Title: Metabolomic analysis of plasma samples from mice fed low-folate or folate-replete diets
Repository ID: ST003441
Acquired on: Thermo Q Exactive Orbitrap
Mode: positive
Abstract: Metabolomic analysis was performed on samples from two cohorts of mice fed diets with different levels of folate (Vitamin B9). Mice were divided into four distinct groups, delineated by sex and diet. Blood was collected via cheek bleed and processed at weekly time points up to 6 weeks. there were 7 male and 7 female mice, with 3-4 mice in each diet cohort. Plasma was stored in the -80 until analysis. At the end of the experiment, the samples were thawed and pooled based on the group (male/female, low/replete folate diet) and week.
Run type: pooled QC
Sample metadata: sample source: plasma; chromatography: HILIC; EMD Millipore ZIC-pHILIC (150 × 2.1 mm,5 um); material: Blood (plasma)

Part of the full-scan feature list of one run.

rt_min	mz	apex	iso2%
11.24	776.537	3.5e5	-
11.24	173.154	1.3e5	-
11.26	873.449	2.0e5	-
11.28	735.644	2.8e5	-
11.28	758.602	2.2e5	-
11.28	758.112	1.2e5	-
11.32	735.825	1.6e5	-
11.32	136.022	1.3e5	-
11.34	234.145	4.1e5	-
11.34	716.909	1.9e5	-
11.38	755.442	1.9e5	-
11.40	717.036	2.8e5	-
11.40	405.161	2.2e5	-
11.40	291.118	1.7e5	-
11.42	752.687	1.5e5	-
11.42	754.084	1.1e5	-
11.44	822.277	3.5e5	-
11.44	755.551	3.2e5	-
11.44	798.840	3.0e5	-
11.44	776.733	3.0e5	-
11.44	798.698	1.8e5	-
11.44	716.520	1.8e5	-
11.50	776.595	5.0e5	-
11.52	822.128	1.9e5	-
11.54	430.098	4.4e5	-
11.54	203.007	1.0e5	-
11.58	798.782	3.6e5	-
11.60	755.579	2.7e5	-
11.60	755.284	2.4e5	-
11.62	277.103	4.1e5	-
11.62	847.070	1.5e5	-
11.64	290.146	1.8e5	-
11.64	820.280	1.6e5	-
11.66	776.510	2.1e5	-
11.68	798.757	3.1e5	-
11.68	798.836	2.9e5	-
11.68	776.456	2.0e5	-
11.70	305.165	5.1e5	-
11.70	173.154	1.2e5	-
11.78	262.139	3.2e5	-
11.78	735.804	3.2e5	-
11.78	716.883	2.0e5	-
11.84	716.960	1.7e5	-
11.84	735.720	1.7e5	-
11.84	207.124	1.1e5	-
11.88	138.055	2.6e5	-
11.88	798.726	2.0e5	-
11.88	755.497	1.8e5	-
11.88	776.204	1.2e5	-
11.90	673.229	3.1e5	-
11.90	290.087	1.8e5	-
11.90	396.916	1.7e5	-
11.90	274.932	1.5e5	-
11.92	391.960	1.4e5	-
11.94	847.070	1.5e5	-
11.94	205.086	1.1e5	-
11.96	798.844	2.4e5	-
11.96	201.984	2.1e5	-
11.96	218.150	2.0e5	-
11.98	144.927	1.6e5	-
11.98	352.909	1.2e5	-
12.02	755.771	2.1e5	-
12.04	755.579	3.1e5	-
12.04	207.124	1.2e5	-
12.04	205.155	1.1e5	-
12.06	613.158	5.6e5	-
12.06	619.165	4.4e5	-
12.06	129.102	2.2e5	-
12.06	798.667	2.1e5	-
12.06	310.087	1.8e5	-
12.06	445.165	1.3e5	-
12.06	193.095	1.3e5	-
12.08	307.083	2.4e5	-
12.08	776.674	1.2e5	-
12.08	641.148	1.1e5	-
12.10	128.954	4.8e5	-
12.10	235.080	3.3e5	-
12.10	236.073	2.3e5	-
12.12	212.085	3.0e5	-
12.12	847.105	1.9e5	-
12.12	735.777	1.7e5	-
12.12	252.049	1.3e5	-
12.12	110.071	1.1e5	-
12.18	822.244	2.1e5	-
12.18	251.054	1.2e5	-
12.20	261.121	1.5e5	-
12.20	139.050	1.2e5	-
12.22	175.144	2.9e5	-
12.26	308.091	4.4e5	-
12.26	164.921	4.3e5	-
12.26	617.178	1.1e5	-
12.26	120.066	1.0e5	-
12.28	755.657	2.5e5	-
12.30	798.670	2.5e5	-
12.30	237.911	9.2e4	-
12.32	137.983	2.3e5	-
12.32	278.861	1.8e5	-
12.32	193.134	1.6e5	-
12.34	212.013	2.2e5	-
12.34	176.962	2.0e5	-
12.34	212.109	1.7e5	-
12.36	798.755	2.4e5	-
12.36	220.916	2.1e5	-
12.36	199.181	1.3e5	-
12.36	147.076	1.3e5	-
12.36	205.086	1.3e5	-
12.36	820.014	1.2e5	-
12.38	290.072	2.6e5	-
12.38	873.577	1.8e5	-
12.38	186.124	1.4e5	-
12.38	716.964	1.3e5	-
12.40	262.888	5.3e5	-
12.40	212.085	5.1e5	-
12.40	212.087	4.3e5	-
12.40	354.026	1.8e5	-
12.40	158.912	1.4e5	-
12.40	130.159	1.3e5	-
12.40	144.066	9.5e4	-
12.42	735.749	2.4e5	-
12.42	212.176	1.8e5	-
12.42	382.836	1.5e5	-
12.42	368.049	1.5e5	-
12.42	313.175	1.5e5	-
12.44	210.061	2.4e5	-
12.48	230.990	2.5e5	-
12.48	74.096	9.6e4	-
12.49	125.090	1.3e5	-
12.51	236.998	3.9e5	-
12.51	257.149	1.5e5	-
12.51	297.057	1.3e5	-
12.51	207.124	1.1e5	-
12.51	217.107	8.8e4	-
12.53	256.030	2.2e5	-
12.53	402.226	1.4e5	-
12.53	853.365	1.2e5	-
12.55	177.102	1.3e5	-
12.55	278.012	1.2e5	-
12.55	171.138	1.1e5	-
12.57	164.067	8.0e4	-
12.59	754.200	1.3e5	-
12.59	145.986	1.3e5	-
12.59	161.079	1.3e5	-
12.59	116.090	7.9e4	-
12.63	344.185	1.8e5	-
12.63	111.055	1.3e5	-
12.65	70.065	2.8e5	-
12.65	155.079	1.2e5	-
12.65	113.071	8.9e4	-
12.67	177.061	1.4e5	-
12.67	110.071	1.1e5	-
12.71	776.537	2.5e5	-
12.71	237.911	8.8e4	-
12.77	803.170	1.3e5	-
12.77	139.050	1.2e5	-
12.79	248.170	2.9e5	-
12.79	241.155	1.3e5	-
12.79	84.044	8.8e4	-
12.79	206.140	8.7e4	-
12.81	142.948	1.3e5	-
12.83	144.066	9.6e4	-
12.85	188.139	1.0e5	-
12.85	84.081	9.5e4	-
12.85	173.117	8.5e4	-
12.85	173.137	7.7e4	-
12.87	100.076	1.3e5	-
12.87	142.086	9.2e4	-
12.89	372.216	2.2e5	-
12.89	220.925	1.4e5	-
12.89	125.107	8.6e4	-
12.89	126.074	7.2e4	-
12.91	144.102	1.6e5	-
12.91	164.930	1.3e5	-
12.91	212.178	1.1e5	-
12.97	405.199	2.1e5	-
12.99	235.080	2.9e5	-
12.99	274.932	9.5e4	-
12.99	252.049	9.3e4	-
12.99	199.169	9.0e4	-
12.99	776.702	6.4e4	-
13.01	396.915	1.6e5	-
13.03	193.095	1.2e5	-
13.03	212.081	1.0e5	-
13.03	322.910	7.5e4	-
13.05	236.073	1.9e5	-
13.05	261.121	1.1e5	-
13.05	142.086	7.5e4	-
13.05	126.066	7.3e4	-
13.07	212.106	2.5e5	-
13.07	822.219	1.5e5	-
13.07	175.119	1.3e5	-
13.07	156.138	6.1e4	-
13.09	178.123	6.4e4	-
13.09	193.159	5.7e4	-
13.11	278.903	8.5e4	-
13.11	244.933	6.2e4	-
13.11	275.091	5.0e4	-
13.13	144.928	1.8e5	-
13.13	186.944	6.4e4	-
13.13	218.936	5.9e4	-
13.15	212.176	9.8e4	-
